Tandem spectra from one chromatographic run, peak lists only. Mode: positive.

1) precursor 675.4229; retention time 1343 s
675.4231 = 999

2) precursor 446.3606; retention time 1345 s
96.0808 = 13, 97.0647 = 10, 140.1070 = 226,
141.1111 = 19, 165.0910 = 57, 387.3594 = 19,
444.3380 = 24, 446.3604 = 999

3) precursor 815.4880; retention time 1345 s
747.5013 = 999, 748.5042 = 428, 749.5090 = 136,
750.5137 = 37

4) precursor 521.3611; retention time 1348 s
228.1495 = 29, 335.1635 = 39, 391.2256 = 579,
392.2286 = 131, 393.2339 = 29, 417.2773 = 68,
432.3008 = 999, 433.3047 = 261, 434.3084 = 35,
519.4016 = 33, 519.4393 = 40, 519.4749 = 42

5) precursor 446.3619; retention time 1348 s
69.0700 = 26, 140.1075 = 261, 165.0918 = 131,
444.3391 = 68, 446.3615 = 999

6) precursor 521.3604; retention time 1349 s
228.1496 = 44, 335.1617 = 45, 391.2250 = 672,
392.2289 = 182, 417.2786 = 49, 432.3009 = 999,
433.3042 = 297, 434.3068 = 57, 519.4736 = 72

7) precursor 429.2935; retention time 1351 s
90.9768 = 60, 158.9647 = 60, 226.9521 = 72,
323.2384 = 33, 324.2463 = 543, 325.2508 = 134,
393.3170 = 999, 394.3205 = 212, 395.3138 = 34

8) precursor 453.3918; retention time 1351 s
69.0699 = 21, 105.0464 = 13, 303.2724 = 97,
304.2758 = 17, 407.3125 = 16, 451.3712 = 13,
451.4133 = 122, 453.3920 = 999

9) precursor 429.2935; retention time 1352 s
90.9769 = 22, 158.9646 = 44, 226.9525 = 37,
323.2395 = 29, 324.2465 = 488, 325.2511 = 127,
326.2448 = 22, 393.3173 = 999, 394.3205 = 228,
395.3159 = 37

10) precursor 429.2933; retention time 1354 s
90.9766 = 40, 158.9646 = 57, 226.9528 = 43,
323.2383 = 37, 324.2465 = 582, 325.2510 = 139,
326.2448 = 25, 393.3169 = 999, 394.3202 = 261,
395.3143 = 41

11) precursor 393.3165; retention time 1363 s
323.2386 = 63, 324.2459 = 999, 325.2512 = 266,
326.2525 = 47, 393.3164 = 716

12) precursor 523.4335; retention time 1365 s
267.1934 = 999, 268.1964 = 156, 521.4537 = 48,
523.4333 = 568

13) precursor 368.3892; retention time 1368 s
312.3259 = 17, 368.3888 = 999

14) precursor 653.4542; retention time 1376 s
90.9772 = 34, 541.3295 = 57, 542.3334 = 27,
583.4346 = 266, 584.4370 = 183, 585.4411 = 45,
596.3849 = 999, 597.3875 = 364, 598.3917 = 72,
653.4548 = 397

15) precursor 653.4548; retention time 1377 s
432.3007 = 25, 541.3301 = 69, 542.3324 = 29,
583.4360 = 67, 584.4390 = 44, 596.3837 = 999,
597.3877 = 420, 598.3915 = 73, 653.4537 = 352

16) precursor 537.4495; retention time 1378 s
281.2090 = 999, 282.2127 = 150, 537.4490 = 598

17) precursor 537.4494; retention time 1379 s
281.2090 = 999, 282.2126 = 195, 283.2163 = 23,
535.4695 = 22, 537.4491 = 781

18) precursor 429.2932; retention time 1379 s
90.9768 = 57, 158.9646 = 109, 226.9509 = 107,
323.2391 = 60, 324.2459 = 517, 325.2511 = 107,
393.3163 = 999, 394.3208 = 240, 395.3154 = 44

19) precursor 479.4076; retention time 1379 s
195.1358 = 999, 196.1395 = 119, 223.1678 = 21,
479.4077 = 722

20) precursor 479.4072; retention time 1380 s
195.1360 = 999, 196.1396 = 100, 479.4077 = 594

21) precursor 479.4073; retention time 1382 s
195.1353 = 999, 196.1388 = 104, 479.4064 = 588

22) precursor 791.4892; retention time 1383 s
495.2908 = 23, 723.5006 = 999, 724.5036 = 411,
725.5079 = 105, 726.5076 = 23, 745.4819 = 25

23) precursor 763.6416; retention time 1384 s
324.2457 = 179, 325.2505 = 47, 393.3161 = 999,
394.3194 = 243, 395.3154 = 47

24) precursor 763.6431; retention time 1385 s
324.2458 = 191, 325.2505 = 50, 393.3163 = 999,
394.3196 = 249, 395.3163 = 52

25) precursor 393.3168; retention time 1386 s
81.0699 = 20, 123.1170 = 47, 124.1124 = 155,
136.0527 = 107, 323.2378 = 54, 324.2460 = 999,
325.2509 = 290, 326.2450 = 43, 368.3525 = 80,
369.3554 = 20, 393.3163 = 717

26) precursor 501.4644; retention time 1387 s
130.1593 = 37, 499.4490 = 183, 501.4643 = 999

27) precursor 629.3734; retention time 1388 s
559.4352 = 77, 560.4372 = 30, 627.5335 = 39,
629.3740 = 999

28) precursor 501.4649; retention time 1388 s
130.1596 = 28, 499.4500 = 168, 501.4652 = 999

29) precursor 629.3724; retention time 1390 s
90.9767 = 24, 559.4343 = 153, 560.4373 = 65,
561.4407 = 27, 627.5320 = 57, 629.3736 = 999

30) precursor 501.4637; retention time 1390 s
499.4480 = 149, 501.4642 = 999

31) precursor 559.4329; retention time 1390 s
124.0877 = 51, 275.1147 = 140, 293.1265 = 988,
294.1291 = 183, 311.1377 = 71, 501.4674 = 60,
557.4540 = 69, 557.4911 = 999, 559.4334 = 913

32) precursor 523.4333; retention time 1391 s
267.1937 = 999, 268.1965 = 153, 523.4342 = 339

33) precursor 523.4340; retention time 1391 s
267.1933 = 999, 268.1969 = 152, 521.4548 = 29,
523.4335 = 362

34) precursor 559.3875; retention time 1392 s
124.0872 = 63, 275.1154 = 120, 293.1265 = 999,
294.1304 = 178, 311.1369 = 153, 312.1409 = 40,
389.2075 = 42, 557.4911 = 528, 559.3876 = 705

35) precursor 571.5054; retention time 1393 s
389.2090 = 36, 569.4902 = 139, 571.5062 = 999

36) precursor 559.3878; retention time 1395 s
275.1156 = 132, 293.1259 = 999, 294.1289 = 184,
311.1365 = 180, 557.4537 = 44, 557.4898 = 343,
559.3862 = 720

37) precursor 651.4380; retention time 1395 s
101.0708 = 64, 585.4477 = 999, 586.4512 = 296,
594.3660 = 119, 595.3717 = 54, 649.4490 = 74,
651.4385 = 52

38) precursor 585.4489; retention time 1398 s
301.2164 = 31, 357.2386 = 42, 529.3857 = 145,
530.3893 = 57, 583.5070 = 35, 585.4484 = 999

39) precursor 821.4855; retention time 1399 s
417.2076 = 54, 419.2219 = 47, 431.1874 = 96,
431.2227 = 40, 432.1922 = 60, 433.2379 = 152,
434.2446 = 96, 445.2014 = 118, 446.2088 = 117,
447.2176 = 198, 448.2206 = 64, 459.2193 = 94,
460.2238 = 114, 461.2320 = 178, 462.2362 = 58,
473.2333 = 37, 474.2383 = 45, 761.4680 = 44,
819.5909 = 60, 821.4841 = 999

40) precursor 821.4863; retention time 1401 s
403.1911 = 35, 417.2061 = 75, 418.2125 = 46,
419.2217 = 34, 431.1860 = 96, 431.2241 = 38,
432.1897 = 39, 433.1992 = 48, 433.2389 = 125,
434.2440 = 90, 435.2532 = 42, 445.2017 = 178,
445.2377 = 52, 446.2090 = 118, 447.2169 = 169,
448.2206 = 45, 459.2184 = 118, 460.2245 = 155,
461.2336 = 179, 462.2378 = 68, 473.2339 = 55,
474.2384 = 47, 505.2249 = 49, 761.4616 = 44,
819.5859 = 68, 821.4850 = 999

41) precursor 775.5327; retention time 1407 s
519.2917 = 51, 775.5325 = 999

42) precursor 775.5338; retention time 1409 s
519.2929 = 54, 775.5323 = 999

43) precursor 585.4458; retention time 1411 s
583.5046 = 61, 585.4478 = 999

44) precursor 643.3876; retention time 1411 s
641.5482 = 102, 643.3875 = 999

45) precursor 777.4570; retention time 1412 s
226.9512 = 55, 417.2049 = 65, 431.1856 = 91,
432.1897 = 55, 433.2383 = 164, 434.2434 = 80,
445.2017 = 139, 445.2379 = 57, 446.2086 = 140,
447.2168 = 95, 459.2184 = 74, 460.2236 = 160,
461.2314 = 164, 505.2211 = 69, 775.5292 = 140,
777.4561 = 999

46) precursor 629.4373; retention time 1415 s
90.9768 = 176, 561.4491 = 999, 562.4528 = 341,
563.4525 = 61, 627.5316 = 199

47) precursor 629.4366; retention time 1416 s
90.9768 = 222, 561.4493 = 999, 562.4531 = 376,
563.4548 = 74, 627.5330 = 91

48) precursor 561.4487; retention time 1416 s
559.4705 = 56, 559.5065 = 104, 561.4493 = 999

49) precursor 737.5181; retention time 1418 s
495.2923 = 54, 737.5175 = 999

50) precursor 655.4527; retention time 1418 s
90.9770 = 119, 587.4639 = 999, 588.4670 = 337,
589.4717 = 80, 653.5485 = 71

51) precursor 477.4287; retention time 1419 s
149.0232 = 38, 475.4112 = 67, 477.4282 = 999

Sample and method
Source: Pseudo-nitzschia multistriata
Mass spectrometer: Bruker Daltonics maXis series
Preparation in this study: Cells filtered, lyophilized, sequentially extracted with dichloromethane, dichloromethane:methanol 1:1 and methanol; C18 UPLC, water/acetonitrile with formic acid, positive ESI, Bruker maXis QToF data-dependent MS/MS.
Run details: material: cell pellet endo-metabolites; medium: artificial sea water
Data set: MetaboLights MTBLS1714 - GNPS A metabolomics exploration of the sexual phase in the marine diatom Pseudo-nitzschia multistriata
